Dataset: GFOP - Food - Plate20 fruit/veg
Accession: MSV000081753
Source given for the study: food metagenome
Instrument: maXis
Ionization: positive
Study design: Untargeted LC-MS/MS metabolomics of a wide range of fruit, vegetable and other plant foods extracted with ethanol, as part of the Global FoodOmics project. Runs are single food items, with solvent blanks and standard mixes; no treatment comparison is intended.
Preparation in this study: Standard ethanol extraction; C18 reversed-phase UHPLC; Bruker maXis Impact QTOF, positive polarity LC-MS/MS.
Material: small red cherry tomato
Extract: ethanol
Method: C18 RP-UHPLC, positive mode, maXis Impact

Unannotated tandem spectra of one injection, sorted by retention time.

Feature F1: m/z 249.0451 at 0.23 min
72.0819  9
82.9983  11
101.0090  88
102.0097  15
103.0065  13
111.0041  20
113.0086  31
119.0193  81
120.0222  12
121.0168  13
129.0036  99
130.0041  14
131.0184  45
132.0184  8
137.0270  19
141.0050  7
143.0191  85
144.0205  9
145.0150  8
145.0355  7
147.0138  100
148.0160  12
149.0117  21
149.0280  12
155.0188  23
157.0334  8
159.0120  10
161.0292  72
171.0145  13
173.0298  29
177.0223  9
185.0282  7
189.0239  10
198.1134  14
216.1231  16
249.0461  10

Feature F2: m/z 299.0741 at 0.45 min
119.0516  3
121.0621  7
127.0398  6
135.0311  9
136.0628  5
137.0208  7
149.0481  12
152.0583  37
153.0569  4
160.0745  3
166.0718  100
167.0673  8
174.9695  3
186.9690  3
282.1339  3
299.0719  13

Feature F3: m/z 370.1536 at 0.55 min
85.0296  11
86.9913  15
87.0822  8
97.0271  4
105.0005  37
120.0799  6
122.0278  4
127.0356  4
145.0529  4
166.0849  10
191.0730  100
192.0782  4
193.0660  7
203.0535  5
208.0987  15
209.1081  3
286.1144  3

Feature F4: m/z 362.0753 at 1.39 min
117.0332  6
135.0440  11
145.0273  7
163.0387  100
164.0444  12
269.0269  6
307.0821  9
311.0421  5

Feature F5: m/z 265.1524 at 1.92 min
89.0394  3
117.0333  19
134.0353  3
145.0284  85
146.0323  7
149.0596  22
177.0546  100
178.0574  9

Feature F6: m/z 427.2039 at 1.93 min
119.0840  3
135.0820  3
145.0273  13
145.1019  3
159.0795  2
161.0977  3
165.0912  5
175.0744  6
175.1153  3
177.0548  100
178.0575  6
187.1127  4
189.1243  2
197.1294  3
199.1134  2
201.1272  3
203.1061  5
211.1172  2
229.1199  4
247.1299  7
248.1272  5
265.1432  18
266.1459  4
267.1526  2
343.1646  13
344.1715  4
365.0553  2
373.1806  2
391.1887  5

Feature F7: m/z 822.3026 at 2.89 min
142.0857  10
145.0290  7
145.0464  3
160.0959  6
177.0548  100
178.0582  13
195.0676  4
203.0538  2
321.0946  5
339.1062  23
340.1096  2
480.1848  3
498.1984  10
499.2018  3
644.0123  2
663.2148  3
822.3045  10

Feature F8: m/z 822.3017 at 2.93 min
142.0853  8
145.0275  7
160.0972  15
177.0545  100
178.0580  18
195.0611  5
203.0528  24
304.1411  4
321.0972  6
322.1476  8
339.1066  17
498.1923  11

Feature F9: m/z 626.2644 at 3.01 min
85.0296  2
109.0294  2
127.0384  3
145.0487  14
163.0595  5
476.9988  3
477.9897  3
478.9904  2
540.0025  3
541.0096  8
542.0114  2
559.0212  4
622.0309  7
623.0317  100
624.0328  25

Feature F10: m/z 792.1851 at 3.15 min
207.1417  6
219.1331  6
303.0515  7
325.0321  9
331.0981  28
332.1066  9
334.0617  7
409.1870  42
410.1877  8
411.1610  9
476.0866  8
487.0840  14
633.1445  100
634.1516  25

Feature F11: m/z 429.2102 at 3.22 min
165.0915  4
279.0159  3
411.1974  20
412.2038  3
429.2097  100

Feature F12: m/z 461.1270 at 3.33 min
151.0754  5
167.0682  7
182.0482  4
213.0721  100
213.1120  4
214.0738  13
271.0426  11
459.1841  5
459.2173  13

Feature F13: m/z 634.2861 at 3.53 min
114.1013  8
127.0364  4
131.1292  4
201.0577  12
256.0605  7
291.0676  5
297.1113  5
298.1051  10
323.0909  39
324.0966  14
325.0957  4
340.1291  7
421.1842  4
422.1617  16
423.1659  6
436.1796  3
439.1878  5
458.1544  9
459.1605  5
464.1841  12
465.1826  5
473.1014  4
481.2055  19
482.2065  8
616.2773  10
617.2827  4
634.2874  100

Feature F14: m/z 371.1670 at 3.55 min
137.0585  7
271.0461  11
369.1866  5
371.1690  100

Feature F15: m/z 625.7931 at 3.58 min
145.0500  4
163.0594  2
331.9530  3
393.9724  4
413.9745  2
415.9730  3
455.9880  3
475.9904  3
477.9855  4
534.7505  9
535.2557  4
535.7599  21
536.2636  12
536.7630  4
540.0059  10
541.0089  10
558.0196  4
559.0157  3
592.3851  6
593.3895  3
616.7881  42
617.2888  27
617.7887  10
618.2914  3
622.0283  61
623.0323  100
624.0331  16

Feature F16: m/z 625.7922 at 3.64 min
97.0286  3
127.0390  7
145.0499  9
163.0600  4
393.9690  4
413.9774  3
430.3327  7
457.2066  41
457.7081  18
458.2107  8
477.9924  6
478.9928  3
512.2392  3
527.2491  5
535.7604  91
536.2629  57
536.7613  17
537.2645  6
540.0048  9
541.0087  8
544.7658  12
545.2681  4
545.7676  3
556.7668  4
558.0170  3
592.3828  15
593.3863  4
610.3911  10
611.3976  4
616.7857  20
617.2910  18
617.7928  6
622.0288  58
623.0320  100
624.0336  17
625.7926  26

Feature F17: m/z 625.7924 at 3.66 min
393.9694  3
413.9820  3
415.9731  3
455.9866  3
457.2080  11
457.7061  4
458.2136  2
475.9945  3
477.9902  5
478.9919  3
535.7610  27
536.2593  15
536.7615  6
540.0048  10
541.0089  8
544.7665  3
558.0191  4
559.0176  3
592.3828  2
610.3957  2
616.7909  6
617.2906  3
622.0291  59
623.0314  100
624.0351  17
625.7920  6

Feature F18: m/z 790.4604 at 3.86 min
177.0543  10
255.2132  9
273.2215  3
312.1230  11
435.2751  23
436.2768  5
465.1852  3
545.3431  4
590.3568  5
592.3864  67
593.3903  19
594.3908  5
610.3915  12
611.4031  5
616.2958  3
752.4304  5
754.4438  40
755.4387  27
756.4404  4
770.4360  5
772.4482  100
773.4493  49
774.4503  16
790.4634  3

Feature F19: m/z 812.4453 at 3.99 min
165.0906  2
253.1931  6
255.2113  3
271.2065  3
430.3316  2
433.2586  2
435.2762  4
543.3322  8
544.3344  4
545.3412  4
546.3591  2
572.3595  24
573.3625  9
574.3733  16
575.3188  2
575.3804  4
590.3697  22
591.3749  10
592.3821  11
593.3848  3
632.3807  13
633.3845  5
634.3909  8
635.4006  2
650.3931  7
651.3910  3
652.4081  3
752.2974  2
752.4214  83
753.4246  36
754.4346  53
755.4418  16
756.4440  3
794.4316  3
795.4389  2
812.4431  100

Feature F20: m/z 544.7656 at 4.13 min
85.0307  7
115.0368  9
119.0875  6
121.0655  5
127.0453  5
130.0869  4
145.0484  14
161.1327  14
165.0918  4
175.1451  4
177.0531  5
255.2095  11
273.2173  5
430.3254  18
448.3464  7
449.3389  5
457.2060  46
457.7121  24
458.2053  10
526.7449  5
527.2599  4
527.7746  5
535.7595  100
536.2626  49
536.7694  14
537.2792  4

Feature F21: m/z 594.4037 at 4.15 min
109.0259  3
127.0377  3
145.0291  11
151.0788  4
161.1328  5
163.1190  2
177.0544  100
178.0579  7
194.0807  2
255.2107  19
256.2144  8
273.2220  6
274.2282  2
277.2234  2
344.1483  18
345.1508  3
351.0903  3
416.1550  6
435.2711  17
436.2822  4
547.3669  4
574.3929  2
576.3875  57
577.3925  26
578.3998  7
592.3802  4
594.3986  15

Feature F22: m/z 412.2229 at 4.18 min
70.0635  6
72.0846  10
97.0309  7
103.0571  6
120.0810  100
121.0875  11
165.0264  6
166.0852  13
179.0339  12
219.1497  20
220.1450  5
247.1416  5
251.1224  11

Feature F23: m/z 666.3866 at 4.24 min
163.0374  3
196.1008  2
210.1120  2
255.2112  9
256.2116  3
435.2741  4
477.9872  3
490.2097  3
540.0100  3
558.0178  3
606.3638  18
607.3657  5
622.0292  100
623.0321  11
648.3775  2
666.3830  11

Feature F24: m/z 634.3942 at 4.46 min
149.0953  16
157.0956  11
163.1108  5
253.1944  32
254.1969  5
255.2105  4
271.2047  15
308.0671  25
351.0872  23
352.0891  9
353.0898  5
433.2558  11
481.1968  8
486.1557  7
545.3476  14
546.3516  15
557.3754  8
574.2949  7
574.3749  100
575.3776  51
576.3660  8
616.3820  13
617.3912  4
634.3945  49

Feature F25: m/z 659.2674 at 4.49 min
136.0779  5
137.0598  5
145.0648  9
162.0553  13
188.0691  4
201.0527  6
204.0668  3
265.0864  5
270.1122  13
271.1169  5
293.0810  13
295.0937  3
297.1118  5
307.0969  20
308.0980  3
323.0929  10
325.1071  100
326.1107  22
327.1131  3
335.0913  4
343.1206  4
349.1072  3
351.0859  59
352.0893  16
362.0989  4
379.1057  3
380.1136  25
381.1153  5
458.1601  3
460.1752  28
461.1790  8
474.1634  4
486.1546  25
487.1581  6
621.2194  4
639.2342  5

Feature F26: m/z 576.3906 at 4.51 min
133.1016  4
143.1047  5
147.1161  5
253.1957  8
254.1978  5
291.1994  4
558.3867  6
559.3820  8
576.3896  100

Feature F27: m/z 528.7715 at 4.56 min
85.0303  6
97.0299  2
145.0539  8
147.1161  4
161.1301  3
162.1332  2
235.1151  3
255.2094  4
256.2077  2
416.3491  8
417.3585  3
457.2081  8
457.7081  6
458.2101  5
462.7472  3
519.7644  9
520.2665  6
520.7634  5
526.2457  3
528.7712  100

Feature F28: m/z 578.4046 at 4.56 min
107.0832  2
114.0881  2
127.1080  1
145.0523  2
161.1328  2
173.1338  1
255.2100  18
256.2138  3
273.2213  3
277.2177  2
435.2739  4
436.2790  1
560.3974  9
561.3969  5
562.4216  1
576.3942  5
578.4073  100

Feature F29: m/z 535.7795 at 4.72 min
145.0505  6
430.3724  12
431.3690  5
457.2076  15
526.7712  11
527.2647  6
527.7836  7
535.7808  100

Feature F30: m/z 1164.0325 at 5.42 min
86.0975  70
116.0699  34
136.0740  8
142.1280  5
143.1161  5
187.1459  5
199.1806  100
200.1834  17
203.0573  5
227.1743  49
228.1766  9
229.1551  13
272.1599  5
284.1976  21
369.2881  5
1164.0323  14

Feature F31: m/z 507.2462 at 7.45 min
124.9356  11
170.9768  29
227.0047  8
325.2112  6
337.2738  17
338.2764  5
461.2056  13
507.2474  100

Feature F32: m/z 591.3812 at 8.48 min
80.9486  4
148.9965  31
167.0088  5
353.2653  4
465.3717  39
466.3716  17
483.3868  9
591.3798  100

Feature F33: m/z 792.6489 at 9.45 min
264.2661  3
282.2804  15
283.2775  4
300.2897  14
603.5316  4
604.5362  4
666.6379  100
667.6450  47
668.6432  9

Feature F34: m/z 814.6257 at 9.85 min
149.0008  5
184.0713  19
284.8103  5
591.4933  5
629.5597  5
631.5723  13
632.5665  7
688.6281  61
689.6292  26
690.6326  6
814.6322  100

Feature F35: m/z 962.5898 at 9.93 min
335.2633  1
681.3467  6
682.3503  2
683.3589  8
684.3586  2
736.5331  4
737.5381  1
799.5418  1
962.5879  100

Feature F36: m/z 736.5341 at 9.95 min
482.3095  1
736.5338  100

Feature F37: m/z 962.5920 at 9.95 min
681.3466  5
683.3667  4
684.3522  3
736.5318  9
737.5314  4
962.5883  100

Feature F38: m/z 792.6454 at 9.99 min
264.2642  2
265.2514  2
282.2796  9
300.2917  20
301.2949  3
604.5381  3
648.6308  4
649.6302  3
666.5498  3
666.6407  100
667.6414  43
668.6432  9
736.5323  32
737.5425  14
738.5409  2

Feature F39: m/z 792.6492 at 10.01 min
184.0704  2
264.2668  3
282.2800  12
283.2782  2
284.8161  2
300.2896  14
301.2951  3
603.5375  3
648.6317  8
649.6323  4
666.6400  100
667.6418  50
668.6472  14
736.5322  21
737.5385  6
738.5361  3
774.6442  2

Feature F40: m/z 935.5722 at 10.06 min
335.2532  3
336.2626  2
657.3347  2
681.3455  5
682.3505  2
935.5707  100
